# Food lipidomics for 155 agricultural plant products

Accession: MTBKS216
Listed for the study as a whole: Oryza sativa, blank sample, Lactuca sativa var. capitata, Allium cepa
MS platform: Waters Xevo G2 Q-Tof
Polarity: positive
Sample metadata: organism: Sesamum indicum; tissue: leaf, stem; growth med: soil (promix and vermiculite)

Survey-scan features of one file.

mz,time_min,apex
190.9597,7.25,5.1e2
1469.0476,7.25,5.1e2
1055.8812,7.25,4.0e2
942.6446,7.26,9.4e2
125.1081,7.26,5.3e2
596.4808,7.26,5.0e2
914.7689,7.26,4.3e2
338.3382,7.26,3.5e2
852.7146,7.26,8.2e2
825.6825,7.26,6.1e2
171.1512,7.26,5.1e2
865.7165,7.26,3.3e2
899.7451,7.26,3.1e2
786.5954,7.27,5.8e2
852.6790,7.27,3.5e2
903.7972,7.27,2.9e2
782.5548,7.27,5.5e2
850.6882,7.27,3.4e2
840.7346,7.27,3.1e2
824.6950,7.27,1.4e3
878.7240,7.27,1.1e3
1414.8823,7.27,6.1e2
171.1454,7.27,4.9e2
915.7821,7.27,4.3e2
919.7556,7.27,3.2e2
873.5747,7.28,1.5e3
652.5825,7.28,1.2e3
981.2735,7.28,5.8e2
900.7429,7.28,4.9e2
608.5923,7.28,4.9e2
670.6297,7.28,4.8e2
521.5235,7.28,4.2e2
916.5468,7.28,4.0e2
698.6708,7.28,3.8e2
912.7805,7.28,3.5e2
758.5681,7.28,1.1e3
581.5652,7.28,7.4e2
953.7662,7.28,4.0e2
652.4064,7.28,2.9e2
756.5542,7.29,7.2e2
653.4134,7.29,6.0e2
1470.0133,7.29,5.4e2
391.2833,7.29,1.3e3
147.9326,7.29,8.7e2
862.6100,7.29,6.4e2
217.1948,7.29,5.7e2
914.7814,7.29,5.4e2
622.6099,7.29,4.9e2
1221.0627,7.29,3.8e2
851.7146,7.29,3.3e2
615.6012,7.29,3.0e2
688.4948,7.29,2.9e2
887.7449,7.30,4.7e2
891.5402,7.30,3.8e2
760.5905,7.30,3.8e2
341.3167,7.30,7.5e2
980.2866,7.30,7.0e2
1413.8703,7.30,6.6e2
867.7356,7.30,5.2e2
865.7307,7.30,4.4e2
1469.0649,7.30,4.1e2
682.7044,7.30,3.9e2
915.5655,7.30,3.6e2
151.1220,7.30,3.2e2
149.9351,7.31,8.1e2
651.4073,7.31,7.7e2
614.5845,7.31,7.2e2
782.5749,7.31,6.5e2
914.7993,7.31,4.1e2
149.0253,7.31,1.1e3
816.7578,7.31,3.3e2
629.5996,7.31,7.0e2
893.5412,7.31,5.7e2
904.8097,7.31,3.7e2
392.2863,7.31,3.2e2
768.6882,7.31,2.9e2
980.2652,7.32,7.1e2
309.2175,7.32,6.1e2
580.4540,7.32,5.4e2
724.6845,7.32,5.4e2
596.4791,7.32,3.9e2
942.6404,7.32,3.9e2
640.6539,7.32,3.5e2
1003.8400,7.32,3.2e2
926.7700,7.32,3.1e2
781.5593,7.32,3.0e2
690.5170,7.32,5.0e2
1039.9000,7.33,7.1e2
397.3824,7.33,6.6e2
128.1084,7.33,5.3e2
551.4246,7.33,4.0e2
590.5529,7.33,9.5e2
903.5410,7.33,6.9e2
427.3787,7.33,5.8e2
729.6861,7.33,4.2e2
445.3754,7.33,4.1e2
696.6285,7.33,4.0e2
395.3662,7.33,3.8e2
429.3718,7.34,1.3e3
170.1293,7.34,1.1e3
730.6861,7.34,5.1e2
759.5784,7.34,4.5e2
538.5647,7.34,4.4e2
338.3418,7.34,3.7e2
901.5330,7.34,8.5e2
169.1330,7.34,7.6e2
630.5958,7.34,7.6e2
595.4901,7.34,7.2e2
669.6102,7.34,7.0e2
868.7329,7.34,6.7e2
898.7292,7.34,4.7e2
190.9587,7.34,4.4e2
889.5451,7.34,3.8e2
1415.8759,7.34,3.4e2
868.7154,7.35,5.8e2
891.0518,7.35,4.5e2
1241.8271,7.35,3.8e2
155.1120,7.35,2.9e2
907.7463,7.35,9.5e2
757.5423,7.35,6.6e2
1012.8300,7.35,5.7e2
129.1013,7.35,4.5e2
898.7103,7.35,3.9e2
151.1260,7.35,3.4e2
1241.3427,7.35,3.2e2
301.2137,7.35,3.0e2
633.5425,7.35,2.9e2
656.6158,7.36,8.5e2
943.7373,7.36,5.7e2
553.4342,7.36,4.0e2
1413.9023,7.36,3.7e2
338.3482,7.36,3.2e2
909.7201,7.36,3.1e2
670.6234,7.36,1.1e3
469.4317,7.36,7.8e2
891.7381,7.36,5.7e2
581.4693,7.36,4.3e2
521.5127,7.36,3.6e2
1241.3243,7.36,3.4e2
1222.0574,7.36,4.4e2
724.6658,7.36,3.9e2
1206.9694,7.36,3.8e2
670.6355,7.37,9.3e2
190.9565,7.37,6.0e2
534.4314,7.37,5.2e2
207.1611,7.37,4.0e2
1317.9289,7.37,3.6e2
748.5954,7.37,3.4e2
631.5959,7.37,3.4e2
1339.9210,7.37,3.3e2
697.6290,7.37,3.2e2
139.1238,7.37,3.0e2
781.5425,7.37,3.0e2
149.0236,7.38,6.9e2
1414.8621,7.38,5.9e2
893.5519,7.38,5.2e2
424.3731,7.38,5.0e2
199.1651,7.38,4.9e2
1420.0137,7.38,4.2e2
1038.8846,7.38,1.2e3
170.1316,7.38,9.1e2
580.5730,7.38,6.6e2
893.7620,7.38,5.4e2
922.3162,7.38,5.3e2
758.8968,7.38,4.3e2
921.3202,7.39,5.6e2
868.7375,7.39,4.2e2
657.6120,7.39,4.2e2
900.7262,7.39,3.6e2
758.5721,7.39,8.1e2
169.1353,7.39,7.4e2
903.7913,7.40,7.1e2
780.5515,7.40,6.1e2
183.1495,7.40,3.8e2
786.6001,7.40,3.5e2
921.2998,7.41,9.2e2
920.3045,7.41,6.4e2
111.0925,7.41,5.9e2
1023.8275,7.41,4.1e2
780.5664,7.41,3.1e2
1039.8697,7.42,1.2e3
912.7359,7.42,1.0e3
892.5474,7.42,7.9e2
902.5375,7.42,7.8e2
1008.8181,7.44,1.5e3
890.5408,7.44,1.3e3
962.7726,7.44,1.2e3
892.5310,7.44,9.7e2
907.7743,7.44,4.9e2
427.3685,7.44,4.4e2
1222.0683,7.44,3.8e2
183.1471,7.44,3.1e2
551.4205,7.44,3.0e2
921.7747,7.45,1.5e3
617.6172,7.45,9.9e2
1038.8671,7.45,9.8e2
906.7580,7.45,9.8e2
907.7288,7.45,5.4e2
967.7848,7.45,4.3e2
759.5659,7.45,4.1e2
